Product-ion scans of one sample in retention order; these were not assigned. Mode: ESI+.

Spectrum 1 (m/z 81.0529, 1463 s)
    81.053 (999)
    79.054 (16)
    65.994 (241)
    64.015 (17)
    63.007 (79)

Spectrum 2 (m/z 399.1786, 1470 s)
    399.179 (999)
    357.179 (11)
    319.222 (23)
    296.295 (19)
    142.939 (168)

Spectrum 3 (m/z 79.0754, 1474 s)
    63.998 (999)
    62.019 (87)
    61.011 (343)

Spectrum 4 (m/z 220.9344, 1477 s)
    207.161 (62)
    90.977 (999)

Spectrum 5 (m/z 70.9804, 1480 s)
    70.981 (457)
    56.965 (999)

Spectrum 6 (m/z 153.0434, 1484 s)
    134.959 (101)
    125.039 (100)
    122.959 (85)
    120.979 (399)
    118.964 (200)
    106.964 (999)
    104.948 (690)
    88.953 (442)
    70.981 (175)
    56.965 (152)

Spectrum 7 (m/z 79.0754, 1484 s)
    63.998 (999)
    62.019 (85)
    61.011 (340)

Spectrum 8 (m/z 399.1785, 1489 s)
    399.179 (999)
    389.131 (134)
    385.137 (8)
    371.119 (20)
    319.222 (21)
    250.939 (6)
    190.953 (6)
    142.939 (146)

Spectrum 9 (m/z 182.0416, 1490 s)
    136.000 (65)
    134.997 (114)
    117.989 (71)
    116.986 (94)
    102.970 (129)
    85.963 (353)
    84.960 (999)

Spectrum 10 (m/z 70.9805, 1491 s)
    70.981 (450)
    57.666 (44)
    56.965 (999)

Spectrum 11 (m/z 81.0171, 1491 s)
    81.017 (999)
    65.994 (629)
    64.014 (50)
    63.007 (220)

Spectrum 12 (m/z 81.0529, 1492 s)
    81.053 (999)
    65.994 (336)
    64.014 (32)
    63.007 (122)

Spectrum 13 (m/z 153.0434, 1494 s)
    134.959 (95)
    125.039 (305)
    120.980 (402)
    118.964 (207)
    106.964 (999)
    104.948 (700)
    88.991 (107)
    88.953 (698)
    70.981 (293)
    56.965 (228)

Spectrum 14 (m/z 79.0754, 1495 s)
    63.998 (999)
    62.019 (85)
    61.011 (342)

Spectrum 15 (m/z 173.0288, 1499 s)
    173.029 (270)
    159.013 (999)
    156.998 (54)
    144.998 (110)
    130.982 (96)
    116.966 (49)

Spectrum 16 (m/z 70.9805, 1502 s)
    70.981 (723)
    58.121 (48)
    56.965 (999)
    52.491 (46)

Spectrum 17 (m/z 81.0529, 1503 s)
    81.053 (999)
    65.994 (435)
    64.014 (36)
    63.007 (154)

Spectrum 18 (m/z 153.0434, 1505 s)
    134.959 (96)
    125.039 (457)
    120.980 (409)
    118.964 (181)
    106.964 (999)
    104.948 (658)
    88.991 (138)
    88.953 (479)
    70.981 (379)
    56.965 (334)

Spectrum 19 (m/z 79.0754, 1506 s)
    63.998 (999)
    62.019 (85)
    61.011 (347)

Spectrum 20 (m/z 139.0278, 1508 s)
    125.039 (999)
    121.040 (218)
    111.023 (322)
    97.065 (42)
    74.931 (211)
    69.034 (104)

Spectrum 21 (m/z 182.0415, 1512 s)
    164.043 (58)
    150.027 (62)
    136.000 (68)
    134.997 (82)
    116.986 (116)
    104.964 (92)
    102.971 (140)
    90.948 (125)
    85.963 (339)
    84.960 (999)

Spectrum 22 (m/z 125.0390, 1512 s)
    125.039 (871)
    122.957 (146)
    111.023 (999)
    110.957 (432)
    108.941 (573)
    97.008 (167)
    95.933 (83)
    93.013 (80)
    92.901 (81)
    62.936 (107)

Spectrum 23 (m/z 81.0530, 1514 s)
    81.053 (999)
    65.994 (491)
    64.014 (40)
    63.007 (176)

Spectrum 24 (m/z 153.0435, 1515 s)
    125.039 (469)
    120.979 (435)
    118.964 (202)
    106.964 (999)
    104.963 (174)
    104.948 (651)
    88.991 (140)
    88.953 (370)
    70.981 (301)
    56.965 (350)

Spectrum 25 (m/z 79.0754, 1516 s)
    63.998 (999)
    62.019 (83)
    61.011 (339)

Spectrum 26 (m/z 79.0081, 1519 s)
    63.998 (999)
    62.019 (88)
    61.011 (336)

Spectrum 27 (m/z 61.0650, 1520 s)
    61.084 (133)
    61.065 (999)
    61.040 (117)
    61.011 (170)

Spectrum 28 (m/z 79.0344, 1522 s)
    63.998 (999)
    62.019 (86)
    61.011 (344)

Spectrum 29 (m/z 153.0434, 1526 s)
    125.039 (264)
    120.979 (400)
    118.964 (186)
    106.964 (999)
    104.963 (264)
    104.948 (642)
    88.953 (247)
    84.960 (199)
    70.981 (174)
    56.965 (236)

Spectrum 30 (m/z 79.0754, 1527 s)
    63.998 (999)
    62.019 (85)
    61.011 (345)

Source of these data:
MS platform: Q Exactive HF
Sample: material: river surface water; method: LC-HRMS Q Exactive HF, positive mode; setting: river, Luxembourg monitoring; extract: solid-phase extraction (HLB disk), acetonitrile/water 10:90
Study: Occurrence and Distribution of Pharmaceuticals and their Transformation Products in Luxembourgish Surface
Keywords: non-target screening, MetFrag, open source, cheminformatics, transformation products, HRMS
